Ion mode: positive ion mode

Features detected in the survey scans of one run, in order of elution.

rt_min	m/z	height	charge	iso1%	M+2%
17.14	588.552	4.7e1	-	-	-
17.14	619.597	4.4e1	-	-	-
17.14	563.526	3.7e1	-	-	-
17.14	522.513	3.7e1	-	-	-
17.14	801.559	3.1e1	-	-	-
17.14	415.299	2.4e1	-	-	-
17.14	514.539	1.8e1	-	-	-
17.15	564.549	6.2e1	-	-	-
17.15	736.552	6.0e1	-	-	-
17.15	579.578	4.2e1	-	-	-
17.15	429.325	3.7e1	-	-	-
17.15	102.131	3.0e1	-	-	-
17.15	541.551	2.3e1	-	-	-
17.15	679.698	2.0e1	-	-	-
17.16	538.537	5.8e1	1	57	-
17.16	596.620	5.6e1	1	49	-
17.16	705.536	3.9e1	-	-	-
17.16	688.666	3.6e1	-	-	-
17.16	844.639	3.3e1	1	81	-
17.16	637.654	3.3e1	-	-	-
17.16	518.455	2.2e1	-	-	-
17.16	688.470	2.1e1	-	-	-
17.16	698.670	2.0e1	-	-	-
17.16	519.463	2.0e1	-	-	-
17.16	744.759	1.5e1	-	-	-
17.17	182.196	4.5e1	-	-	-
17.17	656.616	3.3e1	-	-	-
17.17	487.372	3.2e1	-	-	-
17.17	546.506	3.0e1	-	-	-
17.17	631.598	2.8e1	-	-	-
17.17	1347.907	2.7e1	1	115	-
17.17	687.680	2.7e1	-	-	-
17.17	391.290	2.4e1	-	-	-
17.17	583.600	2.2e1	-	-	-
17.17	543.450	2.2e1	-	-	-
17.17	452.410	2.1e1	-	-	-
17.17	544.481	2.0e1	-	-	-
17.17	796.576	1.4e1	-	-	-
17.17	1371.982	1.4e1	-	-	-
17.17	660.646	5.6e1	-	-	-
17.17	662.665	5.4e1	-	-	-
17.17	674.658	5.0e1	-	-	-
17.17	690.693	4.3e1	-	-	-
17.17	702.686	4.1e1	-	-	-
17.17	401.289	3.3e1	-	-	-
17.17	732.515	2.5e1	-	-	-
17.18	532.491	2.9e1	-	-	-
17.18	103.960	2.6e1	-	-	-
17.18	629.577	2.4e1	-	-	-
17.18	473.356	2.3e1	-	-	-
17.18	779.569	1.7e1	-	-	-
17.18	226.951	1.6e1	-	-	-
17.18	612.666	1.6e1	-	-	-
17.19	658.620	3.7e1	-	-	-
17.19	668.616	3.4e1	-	-	-
17.19	371.286	2.8e1	-	-	-
17.19	684.650	2.4e1	-	-	-
17.19	380.334	1.7e1	-	-	-
17.19	261.135	1.4e1	-	-	-
17.20	146.985	4.4e1	-	-	-
17.20	534.508	4.2e1	-	-	-
17.20	522.508	3.4e1	-	-	-
17.20	617.593	3.0e1	-	-	-
17.20	599.532	2.6e1	-	-	-
17.20	716.711	2.3e1	-	-	-
17.20	577.418	2.2e1	-	-	-
17.20	722.725	1.5e1	-	-	-
17.20	124.091	1.4e1	-	-	-
17.21	676.677	5.1e1	-	-	-
17.21	630.595	5.0e1	-	-	-
17.21	633.618	4.3e1	-	-	-
17.21	598.628	2.9e1	-	-	-
17.21	526.439	2.7e1	-	-	-
17.21	707.498	2.6e1	-	-	-
17.21	129.991	2.4e1	-	-	-
17.21	533.363	1.5e1	-	-	-
17.21	158.966	1.3e1	-	-	-
17.22	593.584	4.9e1	-	-	-
17.22	551.532	3.9e1	-	-	-
17.22	647.623	3.5e1	-	-	-
17.22	615.568	3.2e1	-	-	-
17.22	589.559	2.7e1	-	-	-
17.22	661.651	2.6e1	-	-	-
17.22	511.502	2.2e1	-	-	-
17.22	693.725	1.5e1	-	-	-
17.23	601.543	4.1e1	-	-	-
17.23	577.559	3.1e1	-	-	-
17.23	217.107	3.1e1	-	-	-
17.23	649.659	3.0e1	-	-	-
17.23	421.333	2.6e1	-	-	-
17.23	667.699	2.0e1	-	-	-
17.23	408.378	1.5e1	-	-	-
17.23	147.936	1.4e1	-	-	-
17.23	562.535	5.9e1	-	-	-
17.23	602.572	5.1e1	-	-	-
17.23	652.676	4.8e1	-	-	-
17.23	603.563	4.6e1	-	-	-
17.23	644.614	4.6e1	-	-	-
17.23	609.620	3.6e1	-	-	-
17.23	429.316	3.0e1	-	-	-
